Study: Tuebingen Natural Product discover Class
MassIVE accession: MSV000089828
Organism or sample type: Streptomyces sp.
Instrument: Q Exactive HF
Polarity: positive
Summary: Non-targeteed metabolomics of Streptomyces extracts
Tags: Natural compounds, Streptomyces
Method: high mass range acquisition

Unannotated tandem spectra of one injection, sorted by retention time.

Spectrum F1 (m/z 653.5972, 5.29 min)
**over 30%** 304.2993
**10 to 30%** 58.0658,91.0546,212.2370

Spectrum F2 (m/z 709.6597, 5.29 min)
**over 30%** 91.0546,332.3304
**10 to 30%** 58.0657,240.2682

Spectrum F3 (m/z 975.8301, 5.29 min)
**over 30%** 91.0546,304.2993,332.3306
**10 to 30%** 212.2370,240.2682
**up to 10%** 218.9699

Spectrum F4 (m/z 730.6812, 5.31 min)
**over 30%** 332.3307
**10 to 30%** 58.0658,91.0546,240.2683

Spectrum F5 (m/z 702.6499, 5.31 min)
**over 30%** 91.0545,304.2991,332.3306,333.3339
**10 to 30%** 58.0657,212.2367,218.9733,240.2686
**up to 10%** 92.0581,124.1193,135.9241,241.2720,303.3259,304.3374,325.2137,334.3367,379.1986

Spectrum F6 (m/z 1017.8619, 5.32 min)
**over 30%** 91.0546,304.2994,332.3307
**10 to 30%** 212.2366,240.2684
**up to 10%** 132.1016,303.3199,332.2844,334.0807,349.1075

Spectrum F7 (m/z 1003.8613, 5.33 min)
**over 30%** 332.3305
**10 to 30%** 91.0546,240.2682

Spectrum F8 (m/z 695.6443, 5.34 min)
**over 30%** 91.0545,318.3149,332.3307
**10 to 30%** 58.0658,218.9765,226.2541,240.2670,385.1755
**up to 10%** 58.0629,218.9509,299.9817,303.3164,318.2748

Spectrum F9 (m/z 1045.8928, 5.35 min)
**over 30%** 332.3306
**10 to 30%** 91.0546,240.2682

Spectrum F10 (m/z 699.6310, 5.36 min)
**over 30%** 91.0546,332.3306
**10 to 30%** 58.0657,240.2683

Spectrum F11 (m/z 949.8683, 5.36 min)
**over 30%** 332.3305
**10 to 30%** 91.0546,240.2679
**up to 10%** 218.9659

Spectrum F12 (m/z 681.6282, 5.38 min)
**over 30%** 91.0545,304.2992,332.3304
**10 to 30%** 58.0657,212.2371,240.2678
**up to 10%** 218.9512,218.9769

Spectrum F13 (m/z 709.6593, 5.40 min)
**over 30%** 91.0546,332.3303
**10 to 30%** 58.0657,240.2680

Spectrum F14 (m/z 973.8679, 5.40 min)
**over 30%** 332.3305
**10 to 30%** 91.0546,240.2682

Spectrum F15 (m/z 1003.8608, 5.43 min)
**over 30%** 332.3305
**10 to 30%** 91.0546,240.2682

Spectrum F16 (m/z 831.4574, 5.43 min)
**over 30%** 587.2546,813.4463,831.4565
**10 to 30%** 459.1951,530.2328,601.2690
**up to 10%** 219.2469,219.2727,280.0912,303.3236,321.1155,338.1402,392.1529,413.1908,427.2098,450.2061,512.2215,544.2382,561.2719,589.2669,633.2976,687.2979

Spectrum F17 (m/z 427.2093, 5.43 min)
**over 30%** 427.2070
**10 to 30%** 142.9383,218.9563,218.9830
**up to 10%** 303.3246,324.3228,382.1476,395.2350

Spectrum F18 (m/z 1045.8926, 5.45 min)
**over 30%** 332.3304
**10 to 30%** 91.0546,240.2681

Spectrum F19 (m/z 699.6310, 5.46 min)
**over 30%** 91.0546,332.3306
**10 to 30%** 58.0657,240.2684

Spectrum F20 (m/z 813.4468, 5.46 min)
**over 30%** 459.1952,530.2325,601.2698,813.4474
**10 to 30%** 461.2089,559.2485,603.2861,630.2851,701.3226,742.4044
**up to 10%** 218.9556,218.9809,264.0945,303.3258,335.1317,393.1870,406.1700,504.2512,513.2440,532.2508,587.2523,671.3717

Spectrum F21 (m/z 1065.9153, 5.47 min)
**over 30%** 332.3307
**10 to 30%** 91.0546,240.2683

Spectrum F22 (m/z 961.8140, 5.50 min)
**over 30%** 91.0546,332.3304
**10 to 30%** 240.2681

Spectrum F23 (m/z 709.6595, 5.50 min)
**over 30%** 332.3306
**10 to 30%** 58.0658,91.0546,240.2679
**up to 10%** 74.0967,218.9563

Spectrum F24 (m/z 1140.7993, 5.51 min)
**over 30%** 332.3306
**10 to 30%** 91.0546,240.2683
**up to 10%** 333.3329

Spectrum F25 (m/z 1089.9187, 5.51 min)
**over 30%** 332.3304
**10 to 30%** 91.0546,240.2681

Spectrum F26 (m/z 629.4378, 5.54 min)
**over 30%** 207.0989,263.1250,317.2086,629.4378
**10 to 30%** 191.1044,195.0988,221.1146,333.2019,335.2188
**up to 10%** 81.0707,82.0028,149.0937,151.0727,165.0522,208.1082,223.0943,235.1313,247.1304,263.1572,303.3192,317.2465,501.3171

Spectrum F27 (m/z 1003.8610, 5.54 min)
**over 30%** 332.3304
**10 to 30%** 91.0546,240.2681

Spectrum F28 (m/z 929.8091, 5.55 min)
**over 30%** 91.0546,332.3306
**10 to 30%** 240.2683

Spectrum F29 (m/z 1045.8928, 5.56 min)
**over 30%** 332.3306
**10 to 30%** 91.0546,240.2684

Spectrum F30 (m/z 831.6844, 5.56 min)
**over 30%** 332.3306
**10 to 30%** 91.0546,240.2684
**up to 10%** 58.0658,360.3621

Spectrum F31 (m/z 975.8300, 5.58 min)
**over 30%** 332.3305
**10 to 30%** 91.0546,240.2682

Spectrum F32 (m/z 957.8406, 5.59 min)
**over 30%** 91.0546,332.3307,360.3621
**10 to 30%** 240.2685,268.2996
**up to 10%** 218.8901,333.3343

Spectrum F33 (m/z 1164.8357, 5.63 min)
**over 30%** 360.3618
**10 to 30%** 91.0546,268.2995
**up to 10%** 361.3654

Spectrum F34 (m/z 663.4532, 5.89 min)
**over 30%** 327.0775,383.1400,439.2026,495.2651,551.3277
**10 to 30%** 57.0705,663.4631
**up to 10%** 55.0278,147.1168,251.0465,607.3904

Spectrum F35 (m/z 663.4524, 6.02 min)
**over 30%** 327.0775,383.1401,439.2026,495.2651,551.3276
**10 to 30%** 57.0705
**up to 10%** 55.0281,147.1169,251.0464,607.3905

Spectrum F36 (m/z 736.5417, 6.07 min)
**over 30%** 74.0969
**10 to 30%** 57.0705,495.2651
**up to 10%** 327.0779,383.1398,439.2027,551.3277,607.3891

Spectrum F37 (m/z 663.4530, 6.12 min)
**over 30%** 327.0775,383.1401,439.2026,495.2650,551.3277
**10 to 30%** 57.0705
**up to 10%** 55.0281,147.1169,251.0464,607.3901

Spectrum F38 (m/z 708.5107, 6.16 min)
**over 30%** 383.1403,439.2028,495.2652,551.3276,607.3903
**10 to 30%** 57.0705,327.0775
**up to 10%** 55.0281,74.0970,663.4525

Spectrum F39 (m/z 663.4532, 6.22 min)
**over 30%** 327.0773,383.1399,439.2024,495.2648,551.3274
**10 to 30%** 57.0705
**up to 10%** 55.0280,147.1165,251.0466,607.3900,663.4587

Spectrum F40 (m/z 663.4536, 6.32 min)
**over 30%** 327.0777,383.1402,439.2028,495.2650,551.3279
**10 to 30%** 57.0705,663.4632
**up to 10%** 55.0280,147.1168,251.0452,607.3899

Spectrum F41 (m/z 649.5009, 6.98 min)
**over 30%** 138.0285,198.0500,211.0573,407.2769,519.3644,631.4886,649.4968
**10 to 30%** 139.0362,151.0364,155.0308,181.0466,207.0989,225.0720,230.0390,253.1049,303.3036,303.3438,449.3217,477.3537,507.3626,533.3779,547.3956

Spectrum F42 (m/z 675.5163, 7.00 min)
**over 30%** 138.0285,211.0572,335.1814,420.2846,433.2912,657.5056,675.5140
**10 to 30%** 79.0158,139.0363,155.0308,198.0495,225.0722,267.1197,295.1508,321.1669,322.1740,447.3051,461.3213,475.3360,503.3680,533.3802,573.4121

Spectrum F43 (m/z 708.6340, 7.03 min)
**over 30%** 74.0970
**10 to 30%** 57.0706
**up to 10%** 133.0859,218.0945,303.3337

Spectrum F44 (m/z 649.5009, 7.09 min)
**over 30%** 519.3654
**10 to 30%** 207.0994,263.1245
**up to 10%** 71.0859,79.0156,303.3048,303.3444,313.2731,434.4948,519.4545,631.4854

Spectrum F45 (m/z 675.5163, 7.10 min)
**over 30%** 545.3806
**10 to 30%** 207.0988,263.1250
**up to 10%** 79.0158,81.0701,211.0579,218.1535,335.1454,339.2901,587.4285,657.5025,675.5173

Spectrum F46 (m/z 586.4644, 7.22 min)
**over 30%** 74.0969
**10 to 30%** 57.0707,218.9986
**up to 10%** 218.9732,261.8742,303.3110,390.7221

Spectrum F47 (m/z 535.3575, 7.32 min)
**over 30%** 218.9814,219.0084,253.2638,254.2473,322.3099,535.3591
**10 to 30%** 57.0703,179.9685,370.1769

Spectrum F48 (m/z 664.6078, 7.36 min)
**over 30%** 74.0969
**10 to 30%** 57.0705
**up to 10%** 66.0797,71.0859,115.1116,136.0619,218.9815,240.2325,485.0647,602.8191

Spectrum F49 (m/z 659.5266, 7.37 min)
**over 30%** 74.0969,362.1874,418.2496,474.3124,530.3746
**10 to 30%** 57.0705,306.1247,586.4370
**up to 10%** 218.1608,226.0992,250.0623,282.1627,659.5190

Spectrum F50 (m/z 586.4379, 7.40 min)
**over 30%** 74.0969,418.2499,474.3123
**10 to 30%** 57.0705,306.1248,362.1874,530.3749
**up to 10%** 218.7618,250.0632,282.1623

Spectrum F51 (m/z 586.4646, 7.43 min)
**over 30%** 74.0970,474.3118
**10 to 30%** 57.0705,362.1866,418.2502
**up to 10%** 91.0544,218.8012,218.8265,250.0627,303.3297,306.1257,527.3884,530.3740,559.9924

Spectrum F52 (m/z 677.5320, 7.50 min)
**over 30%** 547.3959
**10 to 30%** 218.9944,223.1297,435.3079,659.5230
**up to 10%** 79.0159,211.0575,303.3119,336.1671,370.7821,397.2954,635.8122

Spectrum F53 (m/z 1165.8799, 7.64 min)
**over 30%** 639.4953
**10 to 30%** 218.9832,219.0091
**up to 10%** 117.1345,151.9429,223.2673,303.3371,321.8326,484.5131,931.2051

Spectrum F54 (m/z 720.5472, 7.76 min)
**over 30%** 74.0969,535.3319,591.3938
**10 to 30%** 57.0704,219.0004,423.2059,479.2698
**up to 10%** 104.0211,186.8428,242.9016,303.3196,347.1694,385.2267,565.7226,647.4542

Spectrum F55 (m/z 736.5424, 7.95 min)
**over 30%** 74.0969
**10 to 30%** 57.0705,495.2649
**up to 10%** 327.0768,383.1400,439.2024,551.3276,607.3925

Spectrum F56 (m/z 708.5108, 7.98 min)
**over 30%** 218.9962,383.1403,439.2029,495.2651,551.3278,607.3908
**10 to 30%** 57.0708,327.0791
**up to 10%** 74.0969,170.0770,180.2013,303.3236,487.6990,496.2718

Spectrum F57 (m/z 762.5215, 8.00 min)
**over 30%** 100.0760,383.1404,439.2027,495.2654,551.3279
**10 to 30%** 57.0706,327.0775,607.3902
**up to 10%** 55.0281,100.1124,120.9666,184.0732,303.3311,457.2311,663.4548

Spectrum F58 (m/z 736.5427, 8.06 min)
**over 30%** 74.0970
**10 to 30%** 57.0705,495.2653
**up to 10%** 383.1401,439.2030,551.3279,607.3906

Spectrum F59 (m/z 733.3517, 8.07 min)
**over 30%** 371.1623,385.1781
**10 to 30%** 733.3493
**up to 10%** 383.1836,384.1847

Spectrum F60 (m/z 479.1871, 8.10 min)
**over 30%** 116.9721,131.0002,191.0365,194.0235,202.0290,203.0364,205.0519,207.0317,208.0394,232.0751,246.0910,260.1068,274.1223,286.9880,288.1378,301.0030,316.1703,433.1547,451.1664,456.1702,474.1819
**10 to 30%** 395.1184

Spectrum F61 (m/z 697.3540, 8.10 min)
**over 30%** 371.1620,617.4566
**10 to 30%** 219.0008,357.1472,385.1779
**up to 10%** 371.2148,508.8336

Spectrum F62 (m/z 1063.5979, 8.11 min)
**over 30%** 383.1831
**10 to 30%** 142.9383,385.1784
**up to 10%** 303.3258,383.2412

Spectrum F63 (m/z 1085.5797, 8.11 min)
**over 30%** 383.1833,385.1781
**10 to 30%** 142.9384,745.3724
**up to 10%** 218.9945,303.3372,384.1863,386.1826,747.3645
